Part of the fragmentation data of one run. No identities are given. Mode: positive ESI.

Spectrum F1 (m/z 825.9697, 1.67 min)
strong (>30%): 825.969
medium (5-30%): 469.920 581.929 261.909 245.887 358.883 467.926 299.942
weak (<5%): 263.900 328.950 248.914 693.963 264.889 449.922 337.898 351.960 546.363 559.729 677.174 355.896 584.818 470.913 674.971 695.941 333.912 449.885 694.945 823.052

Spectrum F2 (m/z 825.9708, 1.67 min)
strong (>30%): 825.962
medium (5-30%): 693.942 581.916 695.948 358.879 136.060 341.936 581.953 275.909 533.918
weak (<5%): 339.901 337.901 469.914 584.931 156.064 533.849 621.976 478.967 638.036 468.901 245.884 449.932 632.891 228.887 394.964 436.816 250.886 263.899

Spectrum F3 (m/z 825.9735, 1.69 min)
strong (>30%): 825.963
medium (5-30%): 339.899 263.898 357.917 358.896 328.991 359.917 728.106 321.932 694.954
weak (<5%): 822.016 344.885 436.853 245.888 469.898 497.053 257.953 306.079 244.911 356.885 277.918 319.931 562.925 581.862 252.934 447.918 654.969 823.017

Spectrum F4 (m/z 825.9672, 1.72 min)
strong (>30%): 825.972
medium (5-30%): 265.904 469.914 693.962 581.944 175.982 357.907 315.897
weak (<5%): 392.931 187.943 225.930 579.952 236.955 270.949 429.945 183.913 470.893 250.900 453.945 582.944 561.926 695.930 713.959 783.999 824.066 449.807 447.915 263.902

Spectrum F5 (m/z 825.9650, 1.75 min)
strong (>30%): 825.968
medium (5-30%): 693.950 579.947 581.930 469.920 565.954
weak (<5%): 620.903 695.940 232.934 581.968 265.903 706.691 274.776 267.015 823.009 261.901 400.911 359.906 355.908 439.999 476.052 583.914 690.945 713.943 320.919 337.899 167.935 325.881

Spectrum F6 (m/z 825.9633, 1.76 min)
strong (>30%): 825.965
medium (5-30%): 581.928 268.890 357.924 693.949 245.894 195.941 563.860 711.948
weak (<5%): 265.899 336.903 254.920 583.885 696.956 291.946 513.961 583.931 469.920 616.152 559.993 531.961 258.917 355.909 561.884 582.961 433.940 424.902 522.050

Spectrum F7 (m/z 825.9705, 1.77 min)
strong (>30%): 825.967
medium (5-30%): 337.914 355.905 247.884 822.053 246.914
weak (<5%): 261.911 339.897 471.936 335.946 469.920 581.914 262.884 421.087 245.885 263.904 793.289 534.937 216.954 349.988 378.898 357.909 264.886 266.880 357.025 823.026 695.906 449.921

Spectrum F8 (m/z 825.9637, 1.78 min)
strong (>30%): 825.967
medium (5-30%): 581.928 357.901 354.946 245.877 693.956 339.909 229.921 583.951 245.896
weak (<5%): 362.839 247.887 266.876 308.899 265.897 673.265 677.993 251.921 336.885 527.447 582.917 629.957 695.930 320.925 271.127 243.893 467.907 433.914

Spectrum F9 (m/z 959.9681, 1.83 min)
strong (>30%): 959.972 958.006
medium (5-30%): 957.905 424.483 805.986 713.987 713.945 825.978 252.931 714.937 957.852 336.912 932.792 709.709 306.865 430.096
weak (<5%): 615.124 671.113 790.032

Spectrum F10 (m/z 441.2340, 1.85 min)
strong (>30%): 441.239 326.169 227.099
medium (5-30%): 169.136 198.999 197.126 245.116 209.096 229.119 399.118 229.087 247.063 385.015 181.097 240.985 327.152 352.194
weak (<5%): 331.279

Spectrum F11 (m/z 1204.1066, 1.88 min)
strong (>30%): 283.107 943.989
medium (5-30%): 284.104 286.951 943.808 944.985 287.107 687.969 720.022 946.057 606.532 923.892
weak (<5%): 943.878 752.232 753.144 470.526

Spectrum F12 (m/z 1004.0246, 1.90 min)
strong (>30%): 944.001
medium (5-30%): 945.997 394.229 543.224 695.211 945.016 284.096 943.790 283.086 652.695 815.083 974.703 488.075 921.985 509.844 944.980
weak (<5%): 622.023 367.173 915.038

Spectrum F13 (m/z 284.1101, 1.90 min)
strong (>30%): 284.109 227.205 214.097 265.248 243.051 99.113 87.082 123.117 248.251

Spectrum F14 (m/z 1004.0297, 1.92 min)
strong (>30%): 943.990
medium (5-30%): 945.013 947.013 543.689 944.902 84.910 762.994 544.153 640.944 976.705 640.899 735.946 300.080 945.989 352.919 448.052 488.530 708.037 402.194 581.338 603.927 943.832
weak (<5%): 489.197 323.950 752.380 825.921 769.968 904.837

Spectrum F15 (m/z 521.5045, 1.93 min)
strong (>30%): 261.120 225.927
medium (5-30%): 294.095 257.065 377.895 136.078 261.057 241.149 327.023 321.941 433.956 186.990 232.880 265.943 343.939 394.384 493.147 321.983
weak (<5%): 261.261

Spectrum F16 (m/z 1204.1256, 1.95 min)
strong (>30%): 943.991 283.104
medium (5-30%): 944.977 284.105 923.023 246.870 525.682 726.268 945.998 750.071 1059.942 812.002 488.915 921.970 682.022
weak (<5%): 694.870 771.057 926.018 636.887 957.947

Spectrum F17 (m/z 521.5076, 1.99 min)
strong (>30%): 261.121
medium (5-30%): 261.094 224.956 276.982 313.122 433.948 452.983 95.013 233.121 262.133 95.001 314.163 250.917
weak (<5%): 254.976 261.969 314.090 460.987

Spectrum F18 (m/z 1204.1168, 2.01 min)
strong (>30%): 283.107 943.989
medium (5-30%): 284.102 944.993 681.053 285.101
weak (<5%): 280.161 732.805 425.094 423.009 922.000 437.030 285.076 544.215 943.826 342.074 579.889 945.218 1136.828 670.059 896.788 335.091 283.186 596.267 686.511 285.825

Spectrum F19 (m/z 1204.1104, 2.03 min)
strong (>30%): 283.110 943.995
medium (5-30%): 866.567 944.979 946.981 922.049 298.116 900.287 743.883 195.945 584.337 263.162 922.008 366.117 946.021 944.084 651.212 821.954
weak (<5%): 920.992 943.877 943.832 686.126 1005.986 353.710 969.520

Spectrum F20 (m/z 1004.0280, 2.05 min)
strong (>30%): 943.976 945.002
medium (5-30%): 296.100 328.077 944.077 80.946 538.944 634.096 449.025 465.136 945.990 749.951 283.101 945.074 433.956 944.768

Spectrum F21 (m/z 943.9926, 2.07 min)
strong (>30%): 943.993
medium (5-30%): 126.058 545.052 655.985 545.949 546.734 677.965 714.320 940.938 513.019 922.006 657.919 259.109 508.987
weak (<5%): 476.247 621.640 940.502 789.967 902.013 488.653 941.646 618.524

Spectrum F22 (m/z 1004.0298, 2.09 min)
strong (>30%): 943.989
medium (5-30%): 944.994 922.044 545.520 295.086 403.125
weak (<5%): 431.950 454.826 613.898 387.236 943.904 945.182 577.261 643.296 921.990 944.944 720.950 944.445 943.808 946.015 516.983 923.262 430.106 912.234

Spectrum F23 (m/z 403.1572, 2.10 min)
strong (>30%): 403.157 136.062
medium (5-30%): 257.189 116.071 199.143 326.128 339.751

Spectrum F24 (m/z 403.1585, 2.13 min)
strong (>30%): 403.153
medium (5-30%): 340.223 162.047 147.072 337.179 244.107 114.998

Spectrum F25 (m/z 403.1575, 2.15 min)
strong (>30%): 403.159
medium (5-30%): 344.222 244.136 299.204 98.053 245.140 318.177 136.061 244.103 351.972 183.111 227.105 261.121 335.204 186.122 280.153 327.278 399.203 244.077
weak (<5%): 397.271 247.793

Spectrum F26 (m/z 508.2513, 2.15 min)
strong (>30%): 227.113 391.205 110.074 235.148 469.158 251.089
medium (5-30%): 419.091 262.120 185.091 467.143 241.143 245.143 363.247 392.211 208.138

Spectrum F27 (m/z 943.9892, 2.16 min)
strong (>30%): 943.988
medium (5-30%): 330.193 323.163 328.047 461.141 923.037 433.932 903.022 789.936 774.261 582.195
weak (<5%): 845.984 902.002 658.590 452.013 817.508 566.936 807.826

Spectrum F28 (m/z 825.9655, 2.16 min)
strong (>30%): 825.974
medium (5-30%): 693.941 583.934 449.901 171.949 581.936 183.215
weak (<5%): 247.891 365.960 695.928 263.901 265.892 358.892 276.110 388.979 458.273 245.894 470.914 377.908 259.942 694.885 469.915 581.969 330.984 315.895 357.904 319.939 335.895

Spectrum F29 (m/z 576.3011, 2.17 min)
strong (>30%): 314.171 217.118 266.122 207.126 363.186 500.248 576.298 573.310
medium (5-30%): 110.068 176.088 249.097 235.152 335.191 258.990 403.177 167.120 419.710 428.213 345.173 195.112 474.203 246.131 223.131 476.259 180.072 208.110 399.981 315.175

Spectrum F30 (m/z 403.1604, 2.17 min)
strong (>30%): 403.156
medium (5-30%): 299.215 244.130 400.897 176.119 217.119 182.140 183.133 222.141 233.068 129.073 401.043 396.274 258.163 359.229 264.167 392.331
weak (<5%): 389.135

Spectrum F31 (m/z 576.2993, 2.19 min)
strong (>30%): 314.173 315.175 217.117 266.127 252.141 180.115
medium (5-30%): 363.169 364.181 110.071 101.073 235.126 371.201 207.122 248.114 322.096 362.175 204.883 267.118 234.105 576.297 279.117 501.225 339.208 259.101 120.077 277.110 431.183 455.224

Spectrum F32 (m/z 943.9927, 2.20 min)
strong (>30%): 943.998
medium (5-30%): 940.942 377.177 831.038 331.092 861.480 941.004 796.192
weak (<5%): 599.250 557.742 576.103 645.358 677.984 810.405 475.980 270.976 818.232 921.981 460.151 459.802

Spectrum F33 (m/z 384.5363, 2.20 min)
strong (>30%): 217.119 314.172 296.164 235.115 266.126 110.073 363.175 249.100
medium (5-30%): 364.187 211.142 259.126 286.180 101.072 300.143 315.153 209.095 215.143 217.086 229.141 306.141 155.086 328.138 217.050 252.144 248.113 183.148 344.843 374.151

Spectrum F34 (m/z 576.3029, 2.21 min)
strong (>30%): 314.170 110.071 576.301 155.088 315.171 235.114
medium (5-30%): 183.144 217.119 126.050 166.071 120.048 266.113 228.842 472.237 269.133 365.237 321.187 217.150 556.304 180.112 252.142 385.229 413.153 181.097 403.158 208.105 249.108 297.165

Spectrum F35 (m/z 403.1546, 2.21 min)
strong (>30%): 403.157
medium (5-30%): 282.849 401.274 223.109 367.150 357.219 300.210 264.842 244.129 337.207 240.133

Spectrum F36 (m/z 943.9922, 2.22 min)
strong (>30%): 943.995
medium (5-30%): 621.883 641.235 657.991 713.198 779.196 480.467 901.987 695.676 901.424 677.979 223.107 922.026
weak (<5%): 793.222 733.932 396.938 748.215 541.915

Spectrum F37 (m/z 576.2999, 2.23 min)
strong (>30%): 314.173 217.119 266.116 235.119
medium (5-30%): 363.196 166.061 101.074 202.103 248.124 110.071 249.073 252.143 230.102 184.161 180.122 573.261 155.088 358.132 249.100 337.189 356.130 259.069 267.122 363.158 314.113 339.208 182.080 301.146

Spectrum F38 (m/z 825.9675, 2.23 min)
strong (>30%): 825.966
medium (5-30%): 449.914 263.897 245.883 337.903 265.898 236.960 391.897 263.918 693.965 695.927 339.938 329.188 581.925 522.192 693.934 321.938 353.922 342.932 266.889 238.958 469.931 265.942 431.952 490.913 325.083 579.931 113.985

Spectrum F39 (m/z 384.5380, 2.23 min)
strong (>30%): 217.114 266.129 215.148 249.097
medium (5-30%): 363.177 314.173 207.125 296.157 84.081 337.221 229.158 101.074 221.105 252.144 286.186 315.178 181.094 155.101 345.166 346.149 199.095 208.123 285.115 330.163 155.080 156.126 364.166 130.052

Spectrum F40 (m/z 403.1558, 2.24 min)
strong (>30%): 403.156
medium (5-30%): 133.971 401.194 322.169 381.194 176.098 376.091 292.132 294.958

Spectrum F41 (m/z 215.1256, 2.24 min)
strong (>30%): 215.125
medium (5-30%): 187.025 110.072 182.094 168.824 197.123

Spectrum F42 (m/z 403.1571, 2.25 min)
strong (>30%): 403.158
medium (5-30%): 331.012 244.128 119.051 112.083 303.974 317.088 366.224 266.128 234.152 342.070 363.176
weak (<5%): 180.080

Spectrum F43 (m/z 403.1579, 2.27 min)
strong (>30%): 403.154
medium (5-30%): 284.139 376.134 264.126 381.155 269.152 314.849 147.102

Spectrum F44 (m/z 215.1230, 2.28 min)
strong (>30%): 215.124
medium (5-30%): 198.053 170.079 174.952

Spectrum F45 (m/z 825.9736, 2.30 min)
strong (>30%): 581.929 245.899 249.008 346.039 747.018 357.849 447.181 368.971 582.928 457.905 230.880 470.897 337.864 695.950 315.906 404.091 355.906 247.930 261.905 447.917 448.193 711.910 823.035 317.935 335.907 822.002 247.003 561.939

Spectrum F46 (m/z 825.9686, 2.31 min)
strong (>30%): 825.971
medium (5-30%): 582.945 581.939 263.901 254.913 695.960 431.946 561.945 270.929 299.928 636.559 693.941 207.113 321.212 265.899 545.174 694.951 245.891 447.175 689.254
weak (<5%): 281.914 469.914 320.922 563.924 579.943 337.886 571.152 645.004

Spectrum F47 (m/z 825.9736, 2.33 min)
strong (>30%): 825.973
medium (5-30%): 245.891 711.984 243.895 693.951 319.937 270.940 581.941 329.976 565.955 687.766
weak (<5%): 356.909 694.985 270.105 229.935 469.932 340.932 259.912 790.004 264.885 357.913 510.316 247.894 376.935 582.917 227.069 451.910 561.937

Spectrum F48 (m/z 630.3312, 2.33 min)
strong (>30%): 630.324 244.129
medium (5-30%): 245.130 284.126 628.303 295.198 258.173 341.200 240.130 612.326 313.196 318.170 627.374 251.058 169.131 511.748 628.371 391.189 129.891 337.202 246.133 331.220 342.174 407.146 369.183 627.327 411.249 456.258

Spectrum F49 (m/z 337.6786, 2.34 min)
strong (>30%): 143.115 244.128 171.111 218.993 227.099
medium (5-30%): 234.125 120.072 203.110 262.119 172.983 130.048 244.173 245.116 261.126 330.175 291.091 109.103 319.974 271.145

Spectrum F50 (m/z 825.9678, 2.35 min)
strong (>30%): 825.975
medium (5-30%): 693.935 471.914 245.891 263.899 502.132 581.931 428.091 695.974 336.893 362.903 711.978 584.917 243.889 335.896 317.033 524.252 693.994 246.915 250.906 583.927 261.914 359.894 403.155 478.963 650.851 565.939 674.283

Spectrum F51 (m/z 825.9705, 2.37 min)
strong (>30%): 825.968
medium (5-30%): 245.892 581.930 263.903 822.045 321.932 449.926 443.903 695.930 562.909 677.975 116.966 309.888 319.923 447.192 539.920 644.054 335.906 339.899 355.921 472.243 693.921 229.927 323.014 583.924 451.909 469.910 644.008

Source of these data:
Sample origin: Staphylococcus aureus
MS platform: maXis
Clinical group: atopic dermatitis
Extract: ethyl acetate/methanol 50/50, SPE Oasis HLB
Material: bacterial isolate extract
Title: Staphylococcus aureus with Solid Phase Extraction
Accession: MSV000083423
